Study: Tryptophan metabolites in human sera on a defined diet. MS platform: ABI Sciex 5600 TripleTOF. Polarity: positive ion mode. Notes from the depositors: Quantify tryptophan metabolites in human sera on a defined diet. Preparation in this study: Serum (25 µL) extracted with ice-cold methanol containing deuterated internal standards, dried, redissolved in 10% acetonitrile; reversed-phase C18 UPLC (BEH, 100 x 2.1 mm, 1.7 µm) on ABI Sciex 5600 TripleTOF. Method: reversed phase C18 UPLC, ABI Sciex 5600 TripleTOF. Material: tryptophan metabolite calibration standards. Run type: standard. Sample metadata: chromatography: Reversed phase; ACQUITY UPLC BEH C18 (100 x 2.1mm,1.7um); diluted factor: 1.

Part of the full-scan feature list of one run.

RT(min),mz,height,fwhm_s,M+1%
4.26,335.169,3.1e2,9,-
4.26,187.081,3.1e2,9,-
4.26,206.048,3.0e2,25,-
4.26,127.052,2.9e2,11,-
4.26,173.098,2.8e2,14,-
4.26,205.109,2.8e2,28,-
4.26,160.978,2.7e2,9,-
4.26,193.142,2.6e2,18,-
4.26,413.322,2.6e2,16,-
4.26,167.935,2.5e2,18,-
4.26,218.893,2.5e2,48,-
4.26,217.182,2.5e2,11,-
4.76,171.117,2.4e2,32,-
4.87,53.016,3.9e2,16,-
4.95,206.068,3.4e2,11,-
5.18,167.104,6.4e2,7,-
5.22,195.103,1.3e4,9,11
5.22,162.072,4.4e3,9,-
5.22,194.097,9.2e2,9,-
5.22,236.967,4.6e2,23,-
5.22,215.150,4.4e2,25,-
5.22,69.998,3.1e2,16,-
5.25,126.975,4.3e2,14,-
5.25,391.337,3.7e2,12,-
5.25,131.981,3.5e2,16,-
5.25,207.971,3.0e2,12,-
5.25,177.077,2.8e2,21,-
5.48,208.968,6.0e2,28,-
5.48,100.965,5.7e2,30,-
5.48,90.952,2.7e2,25,-
5.64,126.978,6.0e2,21,-
5.64,275.924,2.9e2,11,-
5.64,167.935,2.6e2,18,-
6.14,352.358,9.6e2,18,-
6.14,143.973,5.9e2,16,-
6.14,335.168,5.5e2,18,-
6.14,391.334,5.3e2,16,-
6.14,353.362,4.9e2,18,-
6.14,279.127,4.2e2,21,-
6.14,262.889,3.7e2,9,-
6.14,275.193,3.3e2,9,-
6.14,217.886,3.3e2,21,-
6.14,246.892,3.0e2,18,-
6.14,128.981,3.0e2,12,-
6.14,371.149,3.0e2,21,-
6.14,145.968,3.0e2,12,-
6.14,214.920,2.9e2,9,-
6.14,205.109,2.8e2,9,-
6.14,171.016,2.8e2,23,-
6.14,234.120,2.8e2,14,-
6.14,313.183,2.6e2,64,-
6.14,138.993,2.5e2,23,-
6.14,303.921,2.5e2,23,-
6.17,186.242,1.4e3,9,-
6.17,69.998,4.0e2,39,-
6.21,117.970,3.2e2,16,-
6.25,218.049,4.2e2,14,-
6.25,84.003,3.0e2,46,-
6.37,239.117,7.1e2,18,-
6.37,217.130,4.7e2,23,-
6.37,171.119,2.8e2,18,-
6.56,236.195,4.7e2,28,-
6.67,241.133,4.5e2,14,-
6.75,146.074,5.5e2,12,-
6.94,130.979,3.1e3,80,-
6.98,96.969,5.4e3,28,-
6.98,158.978,4.1e3,25,11
6.98,145.944,1.2e3,25,-
6.98,273.200,1.2e3,9,20
6.98,195.934,9.9e2,11,-
6.98,186.977,8.2e2,25,-
6.98,100.965,6.7e2,28,-
6.98,141.973,6.2e2,37,-
6.98,143.973,5.2e2,78,12
6.98,117.970,5.2e2,11,-
6.98,94.973,4.2e2,28,-
6.98,175.995,3.8e2,11,-
6.98,239.117,3.7e2,25,-
6.98,194.138,3.5e2,11,-
6.98,187.081,3.4e2,11,-
6.98,123.067,3.3e2,11,-
6.98,199.116,3.2e2,34,-
6.98,128.982,3.0e2,25,-
6.98,215.151,2.9e2,9,-
6.98,127.053,2.8e2,11,-
6.98,131.964,2.7e2,14,-
7.02,84.003,2.6e2,16,-
7.09,149.059,9.1e2,7,-
7.21,181.118,1.1e3,9,-
7.21,391.334,5.0e2,41,-
7.21,173.098,5.0e2,12,-
7.21,218.050,3.8e2,16,-
7.21,205.110,3.7e2,14,-
7.21,353.360,3.6e2,9,-
7.21,371.148,2.9e2,25,-
7.21,229.167,2.9e2,23,-
7.21,235.197,2.8e2,28,-
7.32,185.136,6.2e2,11,-
7.36,300.182,6.5e2,30,-
7.36,335.170,4.5e2,7,-
7.36,353.363,3.9e2,21,-
7.36,301.183,3.7e2,16,-
7.36,371.149,3.7e2,9,-
7.36,219.164,3.4e2,9,-
7.36,341.135,3.2e2,9,-
7.36,171.016,2.7e2,23,-
7.52,187.080,2.7e2,12,-
7.55,97.963,3.6e2,32,-
7.71,55.012,3.5e2,28,-
7.75,157.982,6.3e2,32,-
7.75,183.098,5.2e2,14,-
7.75,130.063,3.9e2,62,-
7.75,109.111,3.3e2,21,-
7.75,241.280,2.8e2,18,-
7.75,193.106,2.6e2,14,-
7.75,116.983,2.6e2,14,-
7.82,124.976,1.3e3,80,-
7.82,113.973,8.5e2,83,-
7.82,391.333,6.0e2,14,-
7.82,208.968,5.7e2,71,-
7.82,239.117,4.2e2,11,-
7.82,141.001,4.0e2,32,-
7.82,371.148,4.0e2,16,30
7.82,142.981,4.0e2,30,-
7.82,353.359,3.9e2,9,-
7.82,192.160,3.7e2,14,-
7.82,219.199,3.6e2,57,-
7.82,243.912,3.4e2,12,-
7.82,205.108,3.4e2,23,-
7.82,162.014,3.3e2,48,-
7.82,125.977,3.2e2,28,-
7.82,101.972,3.2e2,18,-
7.82,161.028,3.1e2,32,-
7.82,275.924,3.1e2,23,-
7.82,393.347,2.8e2,11,-
7.82,341.138,2.8e2,23,-
7.82,215.914,2.8e2,14,-
7.82,218.890,2.7e2,21,-
7.82,279.127,2.7e2,30,-
7.82,262.889,2.7e2,32,-
7.82,303.922,2.7e2,21,-
7.82,171.119,2.6e2,18,-
7.82,203.076,2.5e2,14,-
7.86,234.009,2.5e2,25,-
8.24,172.996,3.1e2,16,-
8.28,97.962,2.8e2,23,-
8.32,126.976,8.7e2,80,-
8.32,213.134,4.1e2,21,-
8.32,139.124,4.0e2,21,-
8.32,141.002,3.6e2,64,-
8.32,90.515,3.3e2,14,-
8.32,183.095,3.1e2,11,-
8.32,187.080,2.9e2,11,-
8.32,84.004,2.8e2,23,-
8.32,301.184,2.6e2,14,-
8.32,184.981,2.5e2,14,-
8.32,139.051,2.5e2,16,-
8.36,128.963,8.6e2,16,-
8.36,118.097,4.0e2,34,-
8.40,117.946,2.2e3,16,-
8.40,186.078,1.1e3,23,-
8.40,391.335,5.1e2,11,-
8.40,258.916,3.9e2,18,-
8.40,145.969,3.5e2,11,-
8.40,171.016,3.4e2,28,-
8.40,191.959,2.9e2,12,-
8.40,109.111,2.5e2,14,-
8.40,251.156,2.5e2,23,-
8.47,97.970,7.3e2,23,-
8.51,331.252,5.0e2,18,-
8.51,217.981,2.5e2,11,-
8.55,155.018,2.9e2,9,-
8.55,128.982,2.5e2,25,-
8.70,353.362,3.4e2,23,-
8.78,128.044,3.1e2,18,-
8.89,80.055,8.9e3,28,7
8.89,69.999,4.2e2,30,-
8.93,98.970,1.5e3,30,-
8.93,115.974,1.3e3,30,-
8.93,145.945,1.2e3,30,-
8.93,352.356,1.1e3,11,-
8.93,141.973,1.0e3,14,-
8.93,186.079,1.0e3,16,-
8.93,122.108,8.5e2,30,-
8.93,335.167,8.1e2,9,-
8.93,128.964,8.0e2,30,-
8.93,100.965,7.9e2,28,-
8.93,217.130,7.9e2,9,19
8.93,99.976,6.9e2,28,-
8.93,136.076,6.8e2,14,-
8.93,130.062,5.8e2,9,-
8.93,149.038,5.3e2,32,-
8.93,393.348,5.2e2,11,-
8.93,97.963,5.1e2,18,-
8.93,391.335,5.1e2,21,-
8.93,239.116,4.6e2,14,-
8.93,196.907,4.5e2,9,-
8.93,262.890,4.3e2,9,-
8.93,217.887,3.9e2,25,25
8.93,313.184,3.8e2,21,-
